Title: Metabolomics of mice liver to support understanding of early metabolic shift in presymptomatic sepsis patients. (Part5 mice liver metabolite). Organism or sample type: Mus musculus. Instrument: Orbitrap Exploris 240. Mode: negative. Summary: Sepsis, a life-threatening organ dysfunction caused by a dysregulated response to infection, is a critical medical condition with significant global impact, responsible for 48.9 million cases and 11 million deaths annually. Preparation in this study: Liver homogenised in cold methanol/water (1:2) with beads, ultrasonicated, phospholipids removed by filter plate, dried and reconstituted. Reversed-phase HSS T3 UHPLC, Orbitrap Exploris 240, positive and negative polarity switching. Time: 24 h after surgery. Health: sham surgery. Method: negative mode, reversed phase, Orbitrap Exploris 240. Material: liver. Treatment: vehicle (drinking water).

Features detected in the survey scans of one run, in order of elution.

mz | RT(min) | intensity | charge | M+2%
458.245 | 6.80 | 9.1e4 | - | -
418.122 | 6.80 | 7.6e4 | - | -
638.313 | 6.80 | 7.4e4 | - | -
762.443 | 6.80 | 6.9e4 | - | -
390.171 | 6.80 | 6.4e4 | - | -
476.168 | 6.80 | 6.2e4 | - | -
464.200 | 6.80 | 4.9e4 | - | -
179.035 | 6.80 | 4.7e4 | - | -
805.423 | 6.80 | 4.6e4 | 2 | -
102.949 | 6.81 | 3.2e5 | - | -
364.201 | 6.81 | 2.6e5 | - | -
293.114 | 6.81 | 2.0e5 | - | -
845.454 | 6.81 | 1.9e5 | 2 | -
630.363 | 6.81 | 1.9e5 | - | -
391.220 | 6.81 | 1.7e5 | - | -
392.220 | 6.81 | 1.5e5 | 1 | -
362.176 | 6.81 | 1.4e5 | - | -
461.090 | 6.81 | 1.2e5 | - | -
430.160 | 6.81 | 8.6e4 | - | -
600.287 | 6.81 | 7.0e4 | - | -
506.212 | 6.81 | 4.8e4 | - | -
606.388 | 6.82 | 3.0e5 | 1 | -
503.252 | 6.82 | 9.5e4 | - | -
271.065 | 6.82 | 6.2e4 | - | -
837.458 | 6.82 | 5.7e4 | 2 | -
592.372 | 6.84 | 1.9e5 | - | -
428.202 | 6.84 | 1.2e5 | - | -
439.236 | 6.84 | 1.2e5 | - | -
545.227 | 6.84 | 9.4e4 | - | -
570.326 | 6.84 | 8.0e4 | - | -
790.411 | 6.84 | 7.8e4 | - | -
684.319 | 6.84 | 7.5e4 | - | -
543.315 | 6.84 | 7.3e4 | - | -
247.119 | 6.84 | 6.8e4 | - | -
594.331 | 6.84 | 6.8e4 | - | -
331.036 | 6.84 | 6.2e4 | - | -
606.306 | 6.84 | 6.2e4 | - | -
405.025 | 6.84 | 5.6e4 | - | -
376.073 | 6.84 | 5.2e4 | - | -
523.011 | 6.84 | 5.0e4 | - | -
875.966 | 6.84 | 4.9e4 | - | -
463.200 | 6.84 | 4.6e4 | - | -
435.056 | 6.84 | 4.3e4 | - | -
391.149 | 6.85 | 3.1e5 | 1 | -
377.081 | 6.85 | 2.0e5 | 1 | 38
345.143 | 6.85 | 2.0e5 | 1 | -
629.803 | 6.85 | 1.9e5 | 2 | -
499.239 | 6.85 | 1.8e5 | - | -
230.140 | 6.85 | 1.5e5 | - | -
852.461 | 6.85 | 1.3e5 | 2 | -
654.237 | 6.85 | 1.3e5 | - | -
413.131 | 6.85 | 1.2e5 | 1 | -
421.223 | 6.85 | 1.2e5 | - | -
367.052 | 6.85 | 1.2e5 | - | -
445.068 | 6.85 | 1.0e5 | - | -
313.133 | 6.85 | 9.9e4 | - | -
385.246 | 6.85 | 9.7e4 | - | -
418.084 | 6.85 | 9.3e4 | - | -
402.021 | 6.85 | 8.6e4 | - | -
578.357 | 6.85 | 8.5e4 | - | -
644.259 | 6.85 | 8.5e4 | - | -
566.243 | 6.85 | 7.6e4 | - | -
420.083 | 6.85 | 7.4e4 | - | -
448.241 | 6.85 | 7.3e4 | - | -
236.979 | 6.85 | 7.3e4 | - | -
563.195 | 6.85 | 6.7e4 | - | -
431.251 | 6.85 | 6.1e4 | - | -
301.197 | 6.85 | 5.4e4 | - | -
579.293 | 6.85 | 5.3e4 | - | -
404.018 | 6.85 | 5.1e4 | - | -
369.049 | 6.85 | 4.7e4 | - | -
393.125 | 6.85 | 4.2e4 | - | -
357.948 | 6.86 | 8.4e4 | - | -
372.214 | 6.86 | 7.3e4 | - | -
415.257 | 6.86 | 6.2e4 | - | -
542.245 | 6.86 | 5.6e4 | - | -
311.943 | 6.86 | 5.1e4 | - | -
474.239 | 6.86 | 4.2e4 | - | -
102.949 | 6.87 | 3.3e5 | - | -
584.292 | 6.87 | 3.2e5 | 1 | -
344.219 | 6.87 | 2.6e5 | - | -
506.276 | 6.87 | 2.1e5 | - | -
516.305 | 6.87 | 1.6e5 | - | -
318.146 | 6.87 | 1.5e5 | - | -
470.299 | 6.87 | 1.4e5 | - | -
533.294 | 6.87 | 1.2e5 | - | -
458.212 | 6.87 | 1.1e5 | - | -
432.139 | 6.87 | 9.8e4 | - | -
529.281 | 6.87 | 7.9e4 | - | -
508.273 | 6.87 | 6.7e4 | - | -
401.220 | 6.88 | 1.5e5 | - | -
172.098 | 6.88 | 1.5e5 | - | -
429.236 | 6.88 | 1.1e5 | - | -
785.388 | 6.88 | 1.0e5 | 1 | -
739.844 | 6.88 | 9.6e4 | 2 | -
443.251 | 6.88 | 9.2e4 | - | -
662.375 | 6.88 | 8.6e4 | - | -
405.215 | 6.88 | 6.4e4 | - | -
555.265 | 6.89 | 3.1e5 | 1 | -
477.249 | 6.89 | 2.1e5 | 1 | -
393.191 | 6.89 | 1.8e5 | 1 | -
362.208 | 6.89 | 1.8e5 | - | -
420.210 | 6.89 | 1.7e5 | - | -
487.278 | 6.89 | 1.5e5 | - | -
504.267 | 6.89 | 1.4e5 | - | -
350.151 | 6.89 | 9.7e4 | - | -
521.299 | 6.89 | 9.5e4 | - | -
425.202 | 6.89 | 8.9e4 | - | -
416.198 | 6.89 | 7.5e4 | - | -
457.140 | 6.89 | 5.1e4 | - | -
871.972 | 6.89 | 4.9e4 | - | -
403.199 | 6.89 | 4.2e4 | - | -
347.135 | 6.89 | 4.2e4 | - | -
330.204 | 6.90 | 2.2e5 | - | -
243.135 | 6.90 | 2.0e5 | - | -
371.230 | 6.90 | 1.9e5 | 1 | -
910.415 | 6.90 | 1.7e5 | 1 | 19
595.220 | 6.90 | 1.5e5 | - | -
401.241 | 6.90 | 1.4e5 | - | -
428.202 | 6.90 | 1.1e5 | - | -
198.114 | 6.90 | 8.1e4 | - | -
428.252 | 6.90 | 6.7e4 | - | -
444.197 | 6.90 | 6.6e4 | - | -
279.112 | 6.90 | 6.5e4 | - | -
501.197 | 6.90 | 4.4e4 | - | -
411.262 | 6.90 | 4.4e4 | - | -
377.204 | 6.90 | 4.4e4 | - | -
407.206 | 6.90 | 4.4e4 | - | -
350.185 | 6.90 | 4.2e4 | - | -
456.063 | 6.91 | 2.6e5 | - | -
516.286 | 6.91 | 2.6e5 | - | -
300.193 | 6.91 | 2.3e5 | - | -
425.133 | 6.91 | 9.3e4 | - | -
414.186 | 6.91 | 7.3e4 | - | -
626.354 | 6.91 | 6.0e4 | - | -
387.204 | 6.91 | 5.0e4 | - | -
568.260 | 6.91 | 4.8e4 | - | -
447.114 | 6.91 | 4.2e4 | - | -
430.160 | 6.92 | 2.1e5 | - | -
515.234 | 6.92 | 7.4e4 | - | -
650.814 | 6.92 | 6.4e4 | - | -
321.044 | 6.94 | 3.0e5 | 1 | -
454.217 | 6.94 | 2.6e5 | - | -
461.089 | 6.94 | 1.4e5 | - | -
485.221 | 6.94 | 1.3e5 | 1 | -
729.435 | 6.94 | 1.2e5 | - | -
563.234 | 6.94 | 1.0e5 | - | -
529.250 | 6.94 | 9.2e4 | - | -
403.220 | 6.94 | 8.2e4 | - | -
547.239 | 6.94 | 7.1e4 | - | -
512.237 | 6.94 | 6.3e4 | - | -
415.256 | 6.94 | 6.1e4 | - | -
495.247 | 6.94 | 6.0e4 | - | -
486.257 | 6.94 | 5.9e4 | - | -
416.092 | 6.94 | 5.6e4 | - | -
538.198 | 6.95 | 2.8e5 | - | -
274.166 | 6.95 | 1.6e5 | - | -
384.175 | 6.95 | 1.5e5 | - | -
433.246 | 6.95 | 1.4e5 | 1 | -
406.199 | 6.95 | 9.9e4 | - | -
406.235 | 6.95 | 9.4e4 | 1 | -
876.463 | 6.95 | 9.3e4 | 2 | -
511.238 | 6.95 | 8.8e4 | - | -
860.488 | 6.95 | 8.7e4 | 2 | -
333.178 | 6.95 | 8.6e4 | - | -
306.159 | 6.95 | 7.9e4 | - | -
270.182 | 6.95 | 6.8e4 | - | -
444.225 | 6.96 | 9.3e4 | - | -
201.113 | 6.96 | 9.2e4 | - | -
888.006 | 6.96 | 7.8e4 | 2 | -
653.801 | 6.96 | 5.9e4 | - | -
475.257 | 6.96 | 4.4e4 | - | -
102.949 | 6.97 | 3.2e5 | - | -
476.273 | 6.97 | 2.8e5 | - | -
245.096 | 6.97 | 2.4e5 | - | -
494.155 | 6.97 | 1.7e5 | - | -
429.236 | 6.97 | 1.4e5 | - | -
392.168 | 6.97 | 1.4e5 | - | -
380.162 | 6.97 | 1.4e5 | - | -
378.203 | 6.97 | 1.4e5 | - | -
792.364 | 6.97 | 1.2e5 | 2 | -
372.214 | 6.97 | 1.1e5 | - | -
616.310 | 6.97 | 1.0e5 | - | -
391.199 | 6.97 | 9.9e4 | - | -
433.192 | 6.97 | 9.9e4 | - | -
362.209 | 6.97 | 9.9e4 | - | -
513.305 | 6.97 | 9.4e4 | - | -
472.260 | 6.97 | 8.6e4 | - | -
389.162 | 6.97 | 6.1e4 | - | -
506.161 | 6.97 | 4.6e4 | - | -
497.335 | 6.97 | 4.6e4 | - | -
413.277 | 6.98 | 2.9e5 | 1 | -
236.093 | 6.98 | 2.4e5 | - | -
364.188 | 6.98 | 1.4e5 | - | -
558.315 | 6.98 | 1.3e5 | - | -
458.212 | 6.98 | 1.2e5 | - | -
462.186 | 6.98 | 1.2e5 | - | -
549.218 | 6.98 | 1.1e5 | - | -
435.225 | 6.98 | 1.1e5 | - | -
548.286 | 6.98 | 1.1e5 | - | -
